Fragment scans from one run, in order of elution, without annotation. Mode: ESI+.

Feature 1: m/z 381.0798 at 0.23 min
185.0328 1
221.0458 1
234.9859 1
381.0783 100

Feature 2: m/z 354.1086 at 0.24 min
137.0296 13
143.0180 21
155.0219 18
161.0348 17
167.0168 17
169.0340 17
173.0324 22
174.0437 21
183.0503 24
185.0300 30
187.0459 36
197.0297 18
203.0415 19
221.0499 22
227.0380 11
245.0508 100
246.0541 18
247.0481 20
263.0605 50
264.0645 25
265.0634 32
305.0712 26

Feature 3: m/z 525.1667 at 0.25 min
97.0276 25
145.0508 26
165.0407 20
174.0453 75
183.0502 83
184.0518 16
184.0728 92
245.0504 74
255.0735 54
263.0607 68
264.0782 83
265.0717 16
273.0813 26
305.0729 100
306.0754 20
324.1000 16
345.1013 60
347.0801 41
354.1061 68
365.0946 44
383.1047 25
407.1088 20

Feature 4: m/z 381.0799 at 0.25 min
126.0561 3
237.0302 3
381.0795 100

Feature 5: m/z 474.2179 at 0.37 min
86.0971 45
87.0998 3
91.0410 3
115.0401 2
116.0340 4
127.0366 6
132.1014 100
133.0602 2
133.1045 9
134.0444 4
145.0502 14
163.0606 10
221.0148 5
280.0920 4

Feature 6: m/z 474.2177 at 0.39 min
86.0962 34
97.0293 4
127.0385 6
132.0762 3
132.1014 100
133.1057 11
134.0434 4
145.0489 11
163.0595 4
221.0187 4
280.0996 2

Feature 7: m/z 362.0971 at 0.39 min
97.0294 31
98.9753 16
127.0384 17
140.0209 15
145.0491 47
146.0235 17
158.9987 25
161.0302 21
170.9985 18
182.0319 72
189.0070 35
191.0381 94
200.0417 44
201.0053 47
213.0078 16
219.0177 19
237.0277 26
261.0281 100
263.0586 18
272.0686 16
279.0401 77
321.0490 20

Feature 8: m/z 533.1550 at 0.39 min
170.0320 2
182.0329 16
191.0384 33
200.0440 16
201.0077 3
242.0564 6
261.0288 6
263.0581 20
272.0650 32
273.0672 3
279.0390 9
281.0704 21
321.0497 15
332.0851 3
333.0453 2
344.0855 12
353.0911 41
354.0934 3
362.0965 100
363.0620 5
363.0955 7
381.0720 4

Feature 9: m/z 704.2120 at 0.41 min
145.0495 5
163.0602 13
204.0865 3
272.0647 4
281.0691 3
325.1123 5
353.0915 7
362.0962 38
363.0974 3
365.1047 100
366.1077 6

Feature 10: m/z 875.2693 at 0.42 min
353.0911 4
362.0966 100
363.0995 7
533.1532 11
533.6559 5
534.1582 3

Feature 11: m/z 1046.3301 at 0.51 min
163.0600 7
325.1123 8
343.1229 4
362.0966 100
363.0992 8
365.1059 15
366.1378 2
533.1531 42
533.6570 18
534.1595 5

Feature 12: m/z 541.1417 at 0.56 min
127.0385 11
138.0527 9
163.0597 11
198.9679 12
204.9805 10
234.9853 12
261.0288 10
271.0478 13
275.0036 9
277.0000 100
278.0050 11
279.0710 9
280.0604 13
307.0099 10
319.0069 10
321.0498 13
337.0182 27
349.0246 12
365.1032 17
379.0298 41
380.0355 16
397.0481 35

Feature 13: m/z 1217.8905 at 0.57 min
138.0531 3
163.0650 3
204.0855 9
325.1100 8
343.1279 10
360.1479 4
362.0981 100
363.1035 5
364.0922 5
365.1035 14
366.1421 12
512.1964 6
533.1561 87
533.6547 28
534.1595 13
534.6558 3
535.1583 3
704.2173 6
704.7247 5
705.2167 4
707.2209 3
876.2968 4

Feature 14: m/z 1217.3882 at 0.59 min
163.0626 5
204.0873 3
325.1128 4
343.1254 9
360.1498 12
362.0964 100
363.0997 10
364.0946 3
365.1064 22
366.1402 12
367.1114 4
512.1990 3
533.1531 91
533.6536 44
534.1569 11
534.6541 6
535.1447 4
704.2140 11
704.7206 8
707.2196 4
876.2976 4
1015.8101 3

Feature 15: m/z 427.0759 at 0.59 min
138.0512 25
140.9863 12
146.9861 7
158.9955 16
171.0009 18
177.0115 8
186.0142 7
189.0062 28
191.0519 11
201.0064 16
204.0759 7
206.0511 11
207.0432 8
213.0130 9
219.0182 15
231.0142 11
243.0527 7
261.0272 60
279.0377 100
280.0432 9
297.0487 6
321.0521 9

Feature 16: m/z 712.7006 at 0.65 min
145.0599 7
163.0605 8
168.0644 25
169.0788 7
186.0747 16
204.0885 22
205.0892 8
271.0417 10
277.0038 13
281.0745 10
331.0680 7
337.0996 7
351.0690 9
365.1057 95
366.1109 93
367.1105 100
368.1151 41
370.0836 32
371.0779 8
373.0972 7
379.0345 12
397.0437 45

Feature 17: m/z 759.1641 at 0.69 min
163.0585 8
243.0161 6
261.0265 38
279.0363 42
280.0387 7
321.0533 56
322.0467 6
329.0460 6
393.0649 17
417.0474 42
418.0481 6
420.0433 8
435.0524 28
436.0540 6
437.0565 11
483.1019 100
484.0952 8
513.1096 7
538.6005 6
543.1205 6
603.1461 30
604.1472 11

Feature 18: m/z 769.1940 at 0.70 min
261.0267 30
279.0436 22
280.0385 10
291.0435 6
297.0408 6
307.0313 7
321.0515 56
365.1028 32
366.1085 10
367.1009 7
370.0302 8
393.0718 16
425.0681 6
427.0787 46
428.0746 8
483.0997 100
484.1051 10
485.1164 7
603.1462 36
605.1459 7
622.0292 20
635.3024 7

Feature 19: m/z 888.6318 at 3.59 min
102.0567 7
120.0806 25
183.1498 39
189.1236 7
191.1214 12
211.1440 31
212.1467 9
222.1192 7
240.1311 7
286.1749 100
287.1792 12
330.1346 8
348.1576 11
387.1664 6
482.7637 7
516.0603 6
630.0510 6
639.0181 7
775.3753 6
845.7646 8
850.3889 7
856.3819 7

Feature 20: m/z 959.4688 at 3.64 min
86.0981 2
143.1186 3
183.1496 14
184.1514 2
211.1444 20
212.1405 2
213.1166 2
243.1551 2
258.1104 3
284.1610 2
286.1761 100
287.1824 16
699.1703 2
729.3257 2
730.4255 2
788.3694 3
818.8661 2
858.4006 5
858.9037 5
859.3994 2
888.4389 2

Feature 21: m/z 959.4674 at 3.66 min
183.1491 20
185.1583 5
189.1191 9
190.1273 5
211.1417 21
212.1496 5
278.1587 5
286.1762 100
287.1820 15
288.1771 7
373.1868 6
385.2481 11
730.3698 5
763.6148 6
819.5521 5
825.9088 5
826.3724 5
852.6651 6
858.3958 12
858.6508 6
858.9006 7
889.1635 6

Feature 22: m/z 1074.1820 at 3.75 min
133.0596 7
138.0551 5
183.1465 21
189.1218 12
197.1270 5
204.0850 7
286.1737 100
287.1767 16
385.2444 13
649.7940 5
702.7877 6
813.0165 5
826.3866 6
845.7170 7
868.3812 9
897.7452 5
902.4222 8
903.3924 5
939.7565 5
940.1036 6
979.4707 6
1067.3634 7

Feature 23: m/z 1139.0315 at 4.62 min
183.1494 100
185.1613 32
197.1291 15
211.1429 47
213.1576 23
226.1203 27
310.2107 54
311.2098 19
315.2027 13
326.1894 12
354.1714 42
423.2938 18
424.2890 17
425.2605 12
439.2585 16
453.2456 28
464.2207 13
511.3018 16
529.3040 13
552.3153 18
564.3082 18
1094.1980 13

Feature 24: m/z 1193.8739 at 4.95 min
136.0746 19
169.0958 17
169.1332 17
183.1483 53
198.1228 20
211.1445 45
217.1335 16
226.1173 100
233.1251 19
245.1301 21
268.1648 27
282.1808 16
323.1750 23
327.1630 18
340.1642 19
367.2336 21
410.2401 37
436.2555 51
453.2494 20
473.2386 21
480.3182 26
1059.6226 19

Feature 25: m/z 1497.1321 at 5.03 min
115.0854 26
169.1316 20
183.1498 34
211.1468 41
217.1348 19
226.1192 100
233.1256 17
268.1649 21
318.1406 16
323.1711 33
327.1642 25
340.1624 23
355.1823 18
367.2293 32
410.2448 25
436.2584 42
437.2196 29
480.3170 30
578.2986 23
624.3688 27
1405.9171 20
1425.8781 18

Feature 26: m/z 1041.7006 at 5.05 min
115.0878 13
136.0752 14
169.1309 17
183.1495 53
198.1218 14
211.1432 33
217.1326 11
226.1185 100
226.1550 15
245.1291 18
261.1204 12
268.1654 15
323.1693 14
354.1797 16
410.2371 14
436.2559 27
453.2461 23
566.3261 11
624.3687 16
629.3290 13
716.3467 12
776.4620 12

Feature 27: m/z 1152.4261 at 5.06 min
101.0732 21
136.0748 33
169.0955 19
169.1314 32
183.1481 44
198.1238 24
211.1416 48
217.1312 18
226.1194 100
323.1695 41
327.1637 21
339.2037 17
340.1591 24
367.2321 22
388.1597 17
408.2610 22
410.2452 24
422.2291 17
436.2554 35
453.2531 22
480.3165 18
1143.6367 22

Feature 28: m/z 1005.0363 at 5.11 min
120.0807 14
136.0744 16
169.1324 23
183.1479 35
197.1264 21
198.1236 32
211.1452 45
217.1297 15
226.1185 100
245.1279 19
268.1650 21
318.1407 15
323.1665 23
324.2301 12
340.1663 18
354.1749 12
410.2368 12
436.2566 23
453.2432 22
480.3181 12
598.3053 12
624.3687 15

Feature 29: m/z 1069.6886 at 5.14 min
110.0723 16
169.1325 16
181.0947 15
183.1473 66
198.1236 15
211.1447 37
226.1203 100
226.1531 21
227.1224 15
305.1629 15
323.1759 22
354.1766 20
436.2582 16
440.2506 15
453.2416 18
470.2451 24
511.2803 15
533.3044 14
572.3339 15
624.3753 32
640.3750 16
946.5426 15

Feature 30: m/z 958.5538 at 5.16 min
136.0752 19
169.1329 20
183.1491 49
185.0895 13
198.1262 23
211.1432 30
226.1186 100
226.1580 18
227.1139 17
245.1270 17
261.1202 14
268.1622 16
282.1811 22
305.1589 13
323.1721 27
410.2391 19
436.2569 26
500.2804 20
511.2823 19
697.3733 15
716.3598 16
889.5423 17

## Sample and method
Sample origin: Homo sapiens
Mass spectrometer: maXis
This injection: material: breast milk; extract: methanol-water (4:1); clinical group: healthy; method: positive ESI, C18 RP-UPLC, maXis Impact, 5 uL injection
